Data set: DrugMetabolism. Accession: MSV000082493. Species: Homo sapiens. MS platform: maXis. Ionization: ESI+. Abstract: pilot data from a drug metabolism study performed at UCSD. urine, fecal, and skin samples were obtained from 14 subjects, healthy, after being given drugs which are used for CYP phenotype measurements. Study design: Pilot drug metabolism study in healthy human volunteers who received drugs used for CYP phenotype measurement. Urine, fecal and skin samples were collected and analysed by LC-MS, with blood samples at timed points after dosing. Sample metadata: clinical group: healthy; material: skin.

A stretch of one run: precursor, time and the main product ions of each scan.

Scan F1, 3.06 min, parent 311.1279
83.045:6 211.074:100 212.080:17 218.070:5 225.088:8 275.108:7 293.116:35 293.210:6 294.116:11 311.124:8

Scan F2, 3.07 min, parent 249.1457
136.077:5 159.023:4 160.989:4 170.866:4 181.004:4 186.925:4 191.087:4 196.072:5 228.094:4 249.147:100

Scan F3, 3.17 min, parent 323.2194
211.071:3 225.089:2 239.074:2 251.144:2 265.090:2 296.128:3 307.099:4 321.167:4 321.203:14 323.217:100

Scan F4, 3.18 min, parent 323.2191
123.076:1 211.077:11 245.158:1 247.112:1 286.095:2 305.176:2 307.097:4 307.197:2 321.204:28 323.218:100

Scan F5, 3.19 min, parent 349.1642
142.051:9 195.132:16 203.110:9 289.123:9 295.220:9 312.092:9 331.195:9 347.114:11 347.178:15 349.163:100

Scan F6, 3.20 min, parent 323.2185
211.080:2 307.102:3 321.204:63 323.219:100

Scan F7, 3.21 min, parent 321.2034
81.065:2 263.023:2 264.045:2 265.244:2 266.256:3 281.080:2 283.256:2 301.273:2 319.188:11 321.205:100

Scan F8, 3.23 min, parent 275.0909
107.045:100 108.049:15 120.042:6 147.040:5 148.984:9 149.057:7 153.017:12 169.046:50 273.069:15 275.089:28

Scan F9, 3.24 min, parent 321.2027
81.069:1 219.173:1 223.969:1 242.043:1 265.253:1 283.261:2 287.009:1 305.206:1 319.191:5 321.203:100

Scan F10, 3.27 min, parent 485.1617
211.074:9 280.076:5 297.047:6 330.101:100 331.105:14 332.102:6 339.097:5 349.073:8 367.085:11 485.165:20

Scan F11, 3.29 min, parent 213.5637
85.059:30 100.057:25 136.120:25 141.089:21 155.141:21 180.095:25 189.079:24 193.053:100 201.096:31 202.054:94

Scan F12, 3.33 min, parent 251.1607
99.037:6 105.026:8 131.963:8 142.095:8 153.123:7 160.055:7 178.095:7 179.001:9 233.193:5 251.161:100

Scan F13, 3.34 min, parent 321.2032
139.077:2 160.986:2 167.066:2 176.074:5 178.067:3 235.170:3 278.180:3 281.117:15 319.191:8 321.204:100

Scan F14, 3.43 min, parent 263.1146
261.110:100 263.114:26

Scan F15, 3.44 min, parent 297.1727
81.064:45 95.080:34 99.079:33 121.094:41 123.114:28 163.070:42 279.230:33 281.246:58 295.083:68 297.170:100

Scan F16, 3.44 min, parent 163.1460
81.064:9 105.029:100 105.065:3 107.081:11 121.097:13 163.145:58

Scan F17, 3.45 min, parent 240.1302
105.029:31 117.087:13 163.073:100 164.078:8

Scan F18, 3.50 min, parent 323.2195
123.074:3 184.052:2 211.132:3 281.167:3 305.178:3 312.207:2 321.167:4 321.204:30 321.240:2 323.219:100

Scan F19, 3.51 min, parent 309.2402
143.063:5 149.054:6 195.133:4 263.201:4 291.190:9 293.185:4 293.207:5 307.186:4 307.235:3 309.240:100

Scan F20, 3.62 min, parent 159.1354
81.064:100 95.084:7 99.076:6 102.084:8 103.091:6 123.113:52 135.941:8 141.127:5 146.019:8

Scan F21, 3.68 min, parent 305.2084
303.198:2 305.209:100

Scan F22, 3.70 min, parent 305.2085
303.193:1 305.209:100

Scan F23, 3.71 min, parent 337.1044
149.059:1 187.108:1 317.209:1 318.230:1 318.740:1 319.166:1 327.239:2 335.175:2 335.220:8 337.104:100

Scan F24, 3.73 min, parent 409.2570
107.043:3 275.117:3 283.150:3 336.246:2 339.260:2 359.256:3 391.215:3 399.160:2 407.239:14 409.256:100

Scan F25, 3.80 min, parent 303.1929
81.064:4 95.080:5 99.076:3 109.096:2 240.231:30 241.235:8 265.252:7 283.262:3 301.285:10 303.193:100

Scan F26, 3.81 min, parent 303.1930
81.064:2 95.082:2 109.097:2 123.115:2 240.230:14 241.236:3 265.252:4 283.261:3 301.286:5 303.193:100

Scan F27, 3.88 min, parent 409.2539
162.098:1 229.085:1 237.087:1 255.061:1 269.123:1 295.136:1 350.988:1 407.142:1 407.240:4 409.257:100

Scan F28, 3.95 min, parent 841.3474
279.177:2 339.196:2 523.304:5 601.264:3 661.290:3 721.311:8 722.318:3 781.321:17 782.330:8 841.345:100

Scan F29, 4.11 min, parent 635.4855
321.109:4 323.255:100 324.258:21 325.262:4 335.219:29 336.223:6 337.103:7

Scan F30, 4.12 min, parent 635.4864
323.255:100 324.259:22 333.206:4 335.220:31 336.222:5 337.105:10 337.228:4
